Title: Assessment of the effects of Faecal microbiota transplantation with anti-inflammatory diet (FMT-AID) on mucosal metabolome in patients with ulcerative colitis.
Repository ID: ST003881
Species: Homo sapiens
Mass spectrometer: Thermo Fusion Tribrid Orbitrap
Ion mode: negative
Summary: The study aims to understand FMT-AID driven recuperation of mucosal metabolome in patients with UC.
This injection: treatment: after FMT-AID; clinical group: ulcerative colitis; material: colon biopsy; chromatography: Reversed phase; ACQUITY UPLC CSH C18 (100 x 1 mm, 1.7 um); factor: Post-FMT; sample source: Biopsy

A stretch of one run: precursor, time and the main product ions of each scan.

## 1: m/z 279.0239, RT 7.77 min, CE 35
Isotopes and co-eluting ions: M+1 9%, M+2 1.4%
strong (>30%): 194.0455 150.0556
medium (5-30%): 107.0374
weak (<5%): 108.0452

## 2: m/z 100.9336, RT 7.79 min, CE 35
strong (>30%): 51.3960 56.6146 59.7184 55.7518

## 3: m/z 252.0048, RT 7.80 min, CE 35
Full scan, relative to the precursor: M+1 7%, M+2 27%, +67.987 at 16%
strong (>30%): 194.0454 150.0556 107.0374
medium (5-30%): 108.0452
weak (<5%): 152.0348 164.0714 166.9982 85.9369 208.8544 128.0409

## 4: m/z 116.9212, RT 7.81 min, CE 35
strong (>30%): 99.9254
weak (<5%): 100.9256

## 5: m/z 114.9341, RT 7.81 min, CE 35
strong (>30%): 97.9309 114.9337
medium (5-30%): 56.3710 61.1668 96.9034 57.7005 80.1713

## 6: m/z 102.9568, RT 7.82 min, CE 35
strong (>30%): 90.0468 99.5275 62.3200 56.0854 90.3853 50.9931 58.1202

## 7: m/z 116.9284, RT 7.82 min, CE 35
strong (>30%): 99.9255 116.9281
medium (5-30%): 100.9256

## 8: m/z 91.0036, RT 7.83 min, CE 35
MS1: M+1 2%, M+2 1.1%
strong (>30%): 54.4664 55.8614 81.7401 50.9288 67.1309 74.8288 51.5393

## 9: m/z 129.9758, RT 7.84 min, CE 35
strong (>30%): 61.9880
medium (5-30%): 88.0401 91.1156 77.9552 72.0986 51.0690 91.1195

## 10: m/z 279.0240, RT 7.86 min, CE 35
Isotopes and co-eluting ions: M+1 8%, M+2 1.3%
strong (>30%): 194.0454 150.0556
medium (5-30%): 107.0373
weak (<5%): 108.0452

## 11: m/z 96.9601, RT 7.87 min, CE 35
strong (>30%): 96.9598 78.9587 79.9570
weak (<5%): 91.9256

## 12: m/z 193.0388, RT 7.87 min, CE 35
strong (>30%): 102.9332
medium (5-30%): 130.9393 134.0242 178.0144 86.9494 146.9225
weak (<5%): 78.0346 90.9332 106.0294 149.0031
